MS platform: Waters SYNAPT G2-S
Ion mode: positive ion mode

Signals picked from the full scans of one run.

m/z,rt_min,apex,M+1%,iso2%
651.5283,13.41,1.7e3,43,-
782.5622,13.41,1.6e3,-,-
944.7112,13.41,1.4e3,-,-
917.6844,13.41,1.3e3,-,-
869.7491,13.41,1.2e3,66,-
854.7242,13.41,1.2e3,-,-
808.7322,13.41,1.1e3,-,-
829.7210,13.41,1.1e3,-,-
964.7709,13.41,1.0e3,-,-
953.7530,13.41,9.2e2,65,-
829.6525,13.41,8.6e2,-,-
932.7744,13.41,8.6e2,-,-
872.8832,13.41,8.5e2,-,-
820.7297,13.41,7.9e2,44,-
919.7073,13.45,2.1e5,60,25
893.6919,13.45,1.8e5,58,24
872.7631,13.45,1.7e5,60,19
575.4988,13.45,5.2e4,36,25
945.7224,13.45,2.6e4,71,27
924.7937,13.45,2.5e4,59,-
971.7368,13.45,8.5e3,61,28
881.6920,13.45,8.2e3,58,28
860.7630,13.45,7.5e3,66,26
950.8082,13.45,7.5e3,65,37
927.6983,13.45,5.9e3,68,31
898.8220,13.45,5.3e3,72,16
907.7059,13.45,4.7e3,64,35
834.7466,13.45,4.5e3,60,20
855.6759,13.45,4.2e3,59,24
551.4983,13.45,3.0e3,45,-
937.7172,13.45,2.9e3,46,-
625.5135,13.45,2.8e3,-,-
939.7343,13.45,2.7e3,42,40
901.6799,13.45,2.5e3,-,-
863.7425,13.45,2.4e3,53,18
891.7332,13.45,2.3e3,-,-
935.7026,13.45,2.2e3,68,-
589.5130,13.45,2.2e3,-,-
549.4827,13.45,2.2e3,28,-
933.7823,13.45,2.2e3,77,-
909.6834,13.45,1.7e3,78,-
917.6937,13.45,1.3e3,-,-
932.7585,13.45,1.2e3,-,-
940.7592,13.45,8.9e2,-,-
843.7332,13.45,8.7e2,-,-
844.7419,13.45,8.5e2,-,-
547.4672,13.45,8.5e2,-,-
867.6763,13.48,6.8e3,66,30
969.7192,13.48,2.6e3,59,-
937.7325,13.48,2.6e3,-,-
956.7642,13.48,2.2e3,50,20
948.7899,13.48,1.7e3,-,-
911.7006,13.48,1.5e3,-,-
896.7597,13.48,1.5e3,-,-
893.7686,13.48,1.5e3,-,-
918.6944,13.48,1.3e3,-,-
136.0859,13.48,1.1e3,-,-
829.6606,13.48,1.1e3,55,-
872.7207,13.48,1.0e3,-,-
941.7550,13.48,1.0e3,64,46
122.0702,13.48,8.4e2,-,-
902.7190,13.48,8.0e2,-,-
882.7989,13.48,7.9e2,-,-
851.7021,13.52,4.1e3,58,-
955.7628,13.52,3.9e3,73,28
866.7214,13.52,2.9e3,-,-
943.7010,13.52,2.8e3,60,-
839.7036,13.52,2.4e3,60,-
931.7109,13.52,1.1e3,63,-
964.7599,13.52,1.1e3,-,-
841.6573,13.52,8.9e2,52,-
856.7807,13.52,8.2e2,-,-
929.7486,13.58,1.3e4,57,27
903.7774,13.58,3.3e3,52,-
912.7261,13.58,1.8e3,91,44
628.5309,13.58,1.2e3,-,-
904.7978,13.58,9.1e2,-,-
911.7877,13.58,8.0e2,-,-
903.7339,13.61,9.8e4,61,19
877.7186,13.61,8.5e4,60,18
938.7425,13.61,2.6e3,49,-
892.7354,13.61,1.8e3,-,-
902.6840,13.61,1.2e3,-,-
126.1013,13.61,8.4e2,-,-
865.7180,13.65,4.5e3,-,-
923.7632,13.65,1.3e3,-,-
869.7078,13.65,8.6e2,-,-
98.9605,13.69,8.9e4,-,-
139.9867,13.69,4.1e4,8,40
124.9634,13.69,4.1e4,-,-
100.9560,13.69,3.5e4,-,-
126.9588,13.69,1.5e4,-,-
165.9894,13.69,8.7e3,-,-
337.1640,13.69,4.7e3,-,-
167.9847,13.69,3.7e3,-,-
854.7280,13.69,3.6e3,-,-
949.7247,13.69,1.0e3,-,-
924.7198,13.69,9.6e2,-,-
460.3522,13.72,9.6e3,54,-
447.3447,13.72,8.9e3,64,-
99.9678,13.72,7.0e3,-,-
115.9630,13.72,6.3e3,-,-
939.6882,13.72,4.3e3,-,-
102.9535,13.72,4.0e3,-,-
887.7156,13.72,2.6e3,-,-
117.9586,13.72,2.4e3,-,-
143.9579,13.72,2.4e3,-,-
901.7248,13.72,1.9e3,-,-
247.8638,13.72,1.9e3,-,-
756.5462,13.72,1.6e3,-,-
145.9534,13.72,1.2e3,-,-
96.9713,13.76,9.1e2,-,-
112.9659,13.76,8.5e2,-,-
140.9607,13.76,8.2e2,-,-
182.9600,13.79,1.2e3,-,-
108.9605,13.82,1.6e3,-,-
335.1647,13.82,9.2e2,-,-
144.9806,13.82,8.8e2,-,-
95.9523,13.82,8.1e2,-,-
122.9632,13.84,4.9e3,-,-
230.8877,13.84,3.1e3,13,-
103.9549,13.87,1.5e3,-,-
245.8636,13.87,1.1e3,-,-
97.9679,13.91,2.0e4,4,-
246.8599,13.91,1.4e4,6,7
244.8649,13.91,2.0e3,-,-
263.8621,13.91,1.2e3,-,-
100.9312,13.91,1.0e3,-,-
115.9784,13.91,9.8e2,-,-
113.9627,13.93,3.2e4,-,-
72.9365,13.93,9.7e3,4,-
141.9574,13.93,8.4e3,7,-
173.8678,13.93,2.3e3,-,-
318.7887,13.93,2.2e3,-,-
111.9674,13.93,1.8e3,-,-
347.8139,13.93,8.8e2,-,-
137.9862,13.95,4.3e3,-,-
303.8806,13.95,1.3e3,-,-
95.9725,13.95,1.0e3,-,-
202.8702,13.95,1.0e3,-,-
334.7834,13.95,9.7e2,-,-
256.8879,13.95,9.4e2,-,-
96.9601,13.99,1.5e4,-,-
258.8836,13.99,6.3e3,8,11
217.8576,13.99,5.9e3,-,-
408.7836,13.99,3.0e3,-,-
363.7863,13.99,2.0e3,-,-
218.8640,13.99,2.0e3,-,-
172.8603,13.99,1.9e3,-,-
145.9283,13.99,1.0e3,-,-
215.8625,13.99,9.8e2,-,-
392.8110,13.99,9.7e2,-,-
94.9648,13.99,8.8e2,-,-
295.8335,13.99,8.7e2,-,-
236.8314,13.99,8.2e2,-,-
262.8543,14.01,3.2e3,-,-
131.9285,14.01,2.4e3,-,-
453.7805,14.01,2.3e3,16,-
201.8853,14.01,1.7e3,-,-
114.9646,14.01,1.1e3,-,-
234.8601,14.03,1.9e3,-,-
253.8336,14.03,1.0e3,-,-
158.9472,14.03,9.7e2,-,-
467.8088,14.03,8.5e2,-,-
101.9489,14.05,1.3e3,-,-
112.9549,14.07,1.2e4,-,-
241.8813,14.07,8.9e3,15,8
213.8866,14.07,7.1e3,15,9
275.8860,14.07,2.2e3,-,-
242.8815,14.07,1.6e3,-,-
212.8787,14.07,1.5e3,-,-
290.8551,14.07,1.4e3,-,-
329.8061,14.07,1.1e3,-,-
358.8080,14.07,9.5e2,-,-
156.8883,14.07,8.7e2,-,-
317.7815,14.07,8.0e2,-,-
184.8831,14.09,1.4e3,-,-
71.9287,14.09,1.1e3,-,-
200.8553,14.09,8.9e2,-,-
411.7521,14.09,7.9e2,-,-
133.9261,14.13,9.3e2,-,-
293.8512,14.13,7.9e2,-,-
130.9653,14.15,8.4e3,5,-
89.9391,14.17,6.5e3,-,-
158.9597,14.19,2.3e3,-,-
191.9384,14.23,1.3e3,-,-
307.8575,14.28,1.0e3,-,-
117.9337,14.30,2.3e3,6,-
